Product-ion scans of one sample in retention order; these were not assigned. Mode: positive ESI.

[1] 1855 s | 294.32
x=73.58, RelativeIntensity=3.51
x=77.84, RelativeIntensity=3.18
x=83.00, RelativeIntensity=5.60
x=87.39, RelativeIntensity=6.51
x=162.98, RelativeIntensity=2.73
x=183.47, RelativeIntensity=3.20
x=196.54, RelativeIntensity=8.91
x=196.62, RelativeIntensity=32.52
x=196.70, RelativeIntensity=9.55
x=201.91, RelativeIntensity=14.82
x=202.00, RelativeIntensity=56.20
x=202.08, RelativeIntensity=13.79
x=205.81, RelativeIntensity=2.42
x=221.33, RelativeIntensity=100.00
x=234.29, RelativeIntensity=2.16
x=267.92, RelativeIntensity=2.67
x=294.29, RelativeIntensity=44.75

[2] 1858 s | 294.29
x=73.57, RelativeIntensity=8.02
x=73.58, RelativeIntensity=11.68
x=74.94, RelativeIntensity=2.35
x=77.08, RelativeIntensity=2.28
x=83.00, RelativeIntensity=7.10
x=87.39, RelativeIntensity=7.84
x=89.88, RelativeIntensity=2.34
x=116.90, RelativeIntensity=2.40
x=183.47, RelativeIntensity=3.59
x=196.57, RelativeIntensity=8.67
x=196.62, RelativeIntensity=31.35
x=196.70, RelativeIntensity=9.97
x=201.91, RelativeIntensity=15.25
x=202.00, RelativeIntensity=54.98
x=202.08, RelativeIntensity=14.16
x=221.34, RelativeIntensity=100.00
x=294.30, RelativeIntensity=39.58

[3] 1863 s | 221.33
x=54.03, RelativeIntensity=2.02
x=60.91, RelativeIntensity=2.52
x=73.58, RelativeIntensity=14.37
x=83.00, RelativeIntensity=5.33
x=86.05, RelativeIntensity=2.37
x=87.39, RelativeIntensity=5.84
x=107.85, RelativeIntensity=2.29
x=129.86, RelativeIntensity=2.23
x=168.93, RelativeIntensity=2.37
x=196.54, RelativeIntensity=9.77
x=196.62, RelativeIntensity=32.08
x=196.70, RelativeIntensity=9.78
x=202.00, RelativeIntensity=54.93
x=205.85, RelativeIntensity=2.38
x=221.33, RelativeIntensity=100.00

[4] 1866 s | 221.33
x=69.94, RelativeIntensity=2.45
x=72.95, RelativeIntensity=2.43
x=73.57, RelativeIntensity=15.21
x=73.58, RelativeIntensity=2.66
x=83.00, RelativeIntensity=5.52
x=83.03, RelativeIntensity=2.46
x=87.36, RelativeIntensity=3.23
x=87.39, RelativeIntensity=7.44
x=87.41, RelativeIntensity=3.10
x=93.12, RelativeIntensity=2.40
x=96.88, RelativeIntensity=2.33
x=183.04, RelativeIntensity=3.12
x=183.48, RelativeIntensity=3.88
x=196.49, RelativeIntensity=3.75
x=196.52, RelativeIntensity=3.45
x=196.54, RelativeIntensity=8.71
x=196.57, RelativeIntensity=8.07
x=196.60, RelativeIntensity=2.89
x=196.62, RelativeIntensity=32.28
x=196.67, RelativeIntensity=6.33
x=196.70, RelativeIntensity=9.63
x=196.78, RelativeIntensity=3.13
x=198.15, RelativeIntensity=2.55
x=201.91, RelativeIntensity=16.19
x=201.99, RelativeIntensity=55.13
x=202.08, RelativeIntensity=15.97
x=202.35, RelativeIntensity=2.85
x=221.33, RelativeIntensity=100.00

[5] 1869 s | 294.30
x=73.56, RelativeIntensity=17.18
x=83.00, RelativeIntensity=6.18
x=87.36, RelativeIntensity=3.19
x=87.39, RelativeIntensity=6.93
x=87.41, RelativeIntensity=3.38
x=97.46, RelativeIntensity=2.68
x=117.19, RelativeIntensity=2.60
x=137.74, RelativeIntensity=2.58
x=183.26, RelativeIntensity=2.86
x=196.54, RelativeIntensity=9.25
x=196.57, RelativeIntensity=8.53
x=196.59, RelativeIntensity=3.60
x=196.62, RelativeIntensity=31.54
x=196.66, RelativeIntensity=4.50
x=196.70, RelativeIntensity=9.78
x=201.91, RelativeIntensity=14.56
x=201.99, RelativeIntensity=55.62
x=202.08, RelativeIntensity=13.50
x=206.03, RelativeIntensity=2.35
x=221.32, RelativeIntensity=100.00
x=221.45, RelativeIntensity=2.61
x=274.86, RelativeIntensity=2.56
x=294.25, RelativeIntensity=49.12
x=294.32, RelativeIntensity=2.94

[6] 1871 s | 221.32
x=50.44, RelativeIntensity=2.26
x=60.95, RelativeIntensity=2.54
x=61.63, RelativeIntensity=2.44
x=67.09, RelativeIntensity=2.48
x=68.81, RelativeIntensity=2.54
x=72.11, RelativeIntensity=2.99
x=73.57, RelativeIntensity=6.43
x=73.58, RelativeIntensity=16.80
x=83.00, RelativeIntensity=5.15
x=87.39, RelativeIntensity=6.62
x=87.41, RelativeIntensity=3.31
x=94.05, RelativeIntensity=2.22
x=110.99, RelativeIntensity=2.95
x=114.98, RelativeIntensity=2.35
x=118.00, RelativeIntensity=2.12
x=124.86, RelativeIntensity=2.51
x=196.54, RelativeIntensity=8.90
x=196.57, RelativeIntensity=9.83
x=196.59, RelativeIntensity=4.16
x=196.62, RelativeIntensity=32.86
x=196.67, RelativeIntensity=5.49
x=196.70, RelativeIntensity=10.52
x=196.72, RelativeIntensity=2.76
x=201.91, RelativeIntensity=16.66
x=202.00, RelativeIntensity=56.79
x=202.08, RelativeIntensity=16.10
x=221.33, RelativeIntensity=100.00

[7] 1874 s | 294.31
x=72.59, RelativeIntensity=2.62
x=73.58, RelativeIntensity=14.01
x=83.00, RelativeIntensity=5.92
x=87.39, RelativeIntensity=6.67
x=126.08, RelativeIntensity=2.66
x=139.97, RelativeIntensity=2.65
x=160.65, RelativeIntensity=2.70
x=183.48, RelativeIntensity=4.18
x=185.06, RelativeIntensity=2.60
x=185.18, RelativeIntensity=2.14
x=196.52, RelativeIntensity=2.85
x=196.54, RelativeIntensity=8.75
x=196.57, RelativeIntensity=8.77
x=196.62, RelativeIntensity=33.52
x=196.65, RelativeIntensity=3.38
x=196.67, RelativeIntensity=4.40
x=196.70, RelativeIntensity=10.64
x=196.72, RelativeIntensity=3.04
x=201.91, RelativeIntensity=14.77
x=202.00, RelativeIntensity=56.93
x=202.08, RelativeIntensity=15.81
x=202.16, RelativeIntensity=3.10
x=204.67, RelativeIntensity=2.38
x=221.32, RelativeIntensity=100.00
x=237.26, RelativeIntensity=2.37
x=237.33, RelativeIntensity=2.38
x=294.32, RelativeIntensity=46.04
x=294.36, RelativeIntensity=5.38

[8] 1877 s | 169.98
x=52.99, RelativeIntensity=2.71
x=53.28, RelativeIntensity=2.97
x=55.33, RelativeIntensity=21.53
x=63.87, RelativeIntensity=2.90
x=64.58, RelativeIntensity=2.91
x=65.96, RelativeIntensity=3.26
x=66.05, RelativeIntensity=2.68
x=66.71, RelativeIntensity=2.84
x=70.96, RelativeIntensity=23.16
x=72.06, RelativeIntensity=2.69
x=72.94, RelativeIntensity=3.47
x=73.36, RelativeIntensity=2.94
x=73.57, RelativeIntensity=6.63
x=73.58, RelativeIntensity=20.48
x=83.00, RelativeIntensity=8.54
x=83.57, RelativeIntensity=2.97
x=87.36, RelativeIntensity=3.32
x=87.39, RelativeIntensity=9.12
x=87.41, RelativeIntensity=4.73
x=88.56, RelativeIntensity=2.91
x=88.59, RelativeIntensity=2.91
x=93.90, RelativeIntensity=2.91
x=101.21, RelativeIntensity=3.44
x=107.51, RelativeIntensity=3.52
x=111.98, RelativeIntensity=54.10
x=127.97, RelativeIntensity=6.88
x=128.95, RelativeIntensity=100.00
x=132.13, RelativeIntensity=3.50

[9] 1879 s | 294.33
x=73.58, RelativeIntensity=15.20
x=82.99, RelativeIntensity=6.22
x=87.39, RelativeIntensity=6.77
x=104.08, RelativeIntensity=3.00
x=116.81, RelativeIntensity=2.79
x=144.49, RelativeIntensity=2.60
x=181.70, RelativeIntensity=2.57
x=183.41, RelativeIntensity=2.69
x=184.43, RelativeIntensity=2.31
x=196.54, RelativeIntensity=9.23
x=196.62, RelativeIntensity=31.37
x=196.70, RelativeIntensity=9.58
x=202.00, RelativeIntensity=56.79
x=221.33, RelativeIntensity=100.00
x=294.33, RelativeIntensity=47.09

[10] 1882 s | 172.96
x=55.33, RelativeIntensity=22.31
x=55.35, RelativeIntensity=2.75
x=57.93, RelativeIntensity=2.86
x=65.17, RelativeIntensity=3.27
x=68.40, RelativeIntensity=4.03
x=72.72, RelativeIntensity=3.04
x=72.73, RelativeIntensity=3.23
x=73.58, RelativeIntensity=4.54
x=73.58, RelativeIntensity=23.51
x=73.59, RelativeIntensity=4.26
x=75.73, RelativeIntensity=3.48
x=82.99, RelativeIntensity=9.31
x=84.54, RelativeIntensity=3.26
x=87.36, RelativeIntensity=3.84
x=87.39, RelativeIntensity=9.66
x=87.41, RelativeIntensity=5.00
x=93.92, RelativeIntensity=3.63
x=103.49, RelativeIntensity=3.02
x=118.00, RelativeIntensity=3.01
x=118.78, RelativeIntensity=3.00
x=125.97, RelativeIntensity=3.09
x=131.93, RelativeIntensity=100.00

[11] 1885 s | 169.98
x=55.33, RelativeIntensity=6.41
x=62.48, RelativeIntensity=1.01
x=70.96, RelativeIntensity=19.07
x=72.94, RelativeIntensity=2.77
x=73.57, RelativeIntensity=5.04
x=73.58, RelativeIntensity=2.41
x=83.00, RelativeIntensity=2.37
x=87.36, RelativeIntensity=1.32
x=87.39, RelativeIntensity=2.73
x=87.41, RelativeIntensity=1.11
x=89.94, RelativeIntensity=3.31
x=98.95, RelativeIntensity=1.53
x=111.98, RelativeIntensity=54.35
x=113.96, RelativeIntensity=3.04
x=119.22, RelativeIntensity=1.10
x=127.97, RelativeIntensity=5.74
x=128.95, RelativeIntensity=100.00
x=129.01, RelativeIntensity=1.40
x=134.47, RelativeIntensity=1.01

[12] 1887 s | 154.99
x=52.14, RelativeIntensity=1.90
x=54.06, RelativeIntensity=1.69
x=55.33, RelativeIntensity=14.28
x=57.70, RelativeIntensity=1.87
x=62.61, RelativeIntensity=2.40
x=70.95, RelativeIntensity=1.79
x=71.85, RelativeIntensity=2.21
x=72.94, RelativeIntensity=8.15
x=73.58, RelativeIntensity=6.59
x=73.58, RelativeIntensity=10.06
x=73.58, RelativeIntensity=6.71
x=73.59, RelativeIntensity=1.93
x=73.88, RelativeIntensity=1.71
x=74.91, RelativeIntensity=2.17
x=76.11, RelativeIntensity=1.90
x=82.43, RelativeIntensity=1.89
x=83.00, RelativeIntensity=4.43
x=87.36, RelativeIntensity=2.84
x=87.39, RelativeIntensity=5.33
x=89.55, RelativeIntensity=2.38
x=93.95, RelativeIntensity=2.12
x=113.96, RelativeIntensity=100.00
x=121.30, RelativeIntensity=2.19
x=136.20, RelativeIntensity=2.07
x=139.97, RelativeIntensity=2.07
x=140.77, RelativeIntensity=1.95

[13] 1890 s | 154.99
x=54.44, RelativeIntensity=1.50
x=55.33, RelativeIntensity=12.17
x=60.36, RelativeIntensity=1.59
x=63.77, RelativeIntensity=1.50
x=65.58, RelativeIntensity=1.56
x=72.94, RelativeIntensity=7.62
x=73.57, RelativeIntensity=11.93
x=73.57, RelativeIntensity=1.69
x=74.09, RelativeIntensity=1.82
x=77.86, RelativeIntensity=1.63
x=82.83, RelativeIntensity=1.51
x=82.99, RelativeIntensity=4.88
x=87.36, RelativeIntensity=2.39
x=87.39, RelativeIntensity=4.36
x=87.41, RelativeIntensity=3.30
x=98.80, RelativeIntensity=1.63
x=100.43, RelativeIntensity=1.73
x=105.07, RelativeIntensity=1.65
x=106.94, RelativeIntensity=1.77
x=113.17, RelativeIntensity=1.61
x=113.96, RelativeIntensity=100.00
x=123.94, RelativeIntensity=1.58
x=130.93, RelativeIntensity=1.73
x=144.37, RelativeIntensity=1.64

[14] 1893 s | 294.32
x=77.59, RelativeIntensity=2.47
x=80.97, RelativeIntensity=2.11
x=82.99, RelativeIntensity=5.11
x=87.39, RelativeIntensity=8.30
x=182.62, RelativeIntensity=2.84
x=183.48, RelativeIntensity=2.72
x=196.54, RelativeIntensity=8.85
x=196.62, RelativeIntensity=32.47
x=196.70, RelativeIntensity=8.69
x=201.99, RelativeIntensity=57.76
x=221.32, RelativeIntensity=100.00
x=224.29, RelativeIntensity=2.37
x=253.84, RelativeIntensity=5.44
x=271.12, RelativeIntensity=2.79
x=294.30, RelativeIntensity=44.14

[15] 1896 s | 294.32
x=73.58, RelativeIntensity=13.95
x=83.00, RelativeIntensity=6.38
x=87.39, RelativeIntensity=6.56
x=106.87, RelativeIntensity=2.24
x=183.49, RelativeIntensity=3.83
x=184.99, RelativeIntensity=2.21
x=196.49, RelativeIntensity=3.59
x=196.54, RelativeIntensity=9.56
x=196.62, RelativeIntensity=32.93
x=196.70, RelativeIntensity=8.79
x=201.99, RelativeIntensity=57.13
x=221.32, RelativeIntensity=100.00
x=253.83, RelativeIntensity=3.06
x=294.30, RelativeIntensity=42.16

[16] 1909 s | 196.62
x=53.08, RelativeIntensity=6.65
x=55.33, RelativeIntensity=50.54
x=69.91, RelativeIntensity=6.51
x=73.56, RelativeIntensity=14.01
x=73.57, RelativeIntensity=41.36
x=82.99, RelativeIntensity=19.15
x=87.39, RelativeIntensity=25.02
x=98.34, RelativeIntensity=8.80
x=124.56, RelativeIntensity=9.36
x=182.71, RelativeIntensity=9.13
x=196.54, RelativeIntensity=32.13
x=196.62, RelativeIntensity=100.00
x=196.70, RelativeIntensity=29.20

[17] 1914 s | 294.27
x=70.22, RelativeIntensity=2.28
x=79.38, RelativeIntensity=2.08
x=82.99, RelativeIntensity=4.59
x=87.39, RelativeIntensity=6.95
x=95.49, RelativeIntensity=2.28
x=97.06, RelativeIntensity=1.97
x=139.85, RelativeIntensity=2.43
x=150.00, RelativeIntensity=2.75
x=183.43, RelativeIntensity=3.00
x=196.54, RelativeIntensity=9.81
x=196.62, RelativeIntensity=33.37
x=196.70, RelativeIntensity=8.48
x=198.44, RelativeIntensity=2.15
x=201.91, RelativeIntensity=14.98
x=201.99, RelativeIntensity=56.54
x=221.32, RelativeIntensity=100.00
x=225.76, RelativeIntensity=2.32
x=240.73, RelativeIntensity=3.57
x=294.21, RelativeIntensity=2.94
x=294.30, RelativeIntensity=43.53

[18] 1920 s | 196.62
x=55.33, RelativeIntensity=48.88
x=60.00, RelativeIntensity=6.60
x=65.76, RelativeIntensity=8.26
x=70.31, RelativeIntensity=7.73
x=72.07, RelativeIntensity=8.45
x=73.57, RelativeIntensity=36.60
x=73.57, RelativeIntensity=19.92
x=73.58, RelativeIntensity=11.03
x=76.00, RelativeIntensity=6.09
x=81.88, RelativeIntensity=7.78
x=83.00, RelativeIntensity=16.74
x=87.36, RelativeIntensity=13.07
x=87.39, RelativeIntensity=24.17
x=97.95, RelativeIntensity=6.80
x=124.83, RelativeIntensity=7.53
x=140.48, RelativeIntensity=9.23
x=196.52, RelativeIntensity=10.32
x=196.54, RelativeIntensity=30.37
x=196.57, RelativeIntensity=24.80
x=196.62, RelativeIntensity=100.00
x=196.65, RelativeIntensity=8.54
x=196.66, RelativeIntensity=16.58
x=196.70, RelativeIntensity=31.47

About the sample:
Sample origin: Actinomycetes
Study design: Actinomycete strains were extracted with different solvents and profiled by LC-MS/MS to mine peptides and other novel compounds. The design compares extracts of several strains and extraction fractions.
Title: T ISH SEVEN STRAIN MODELLING
Repository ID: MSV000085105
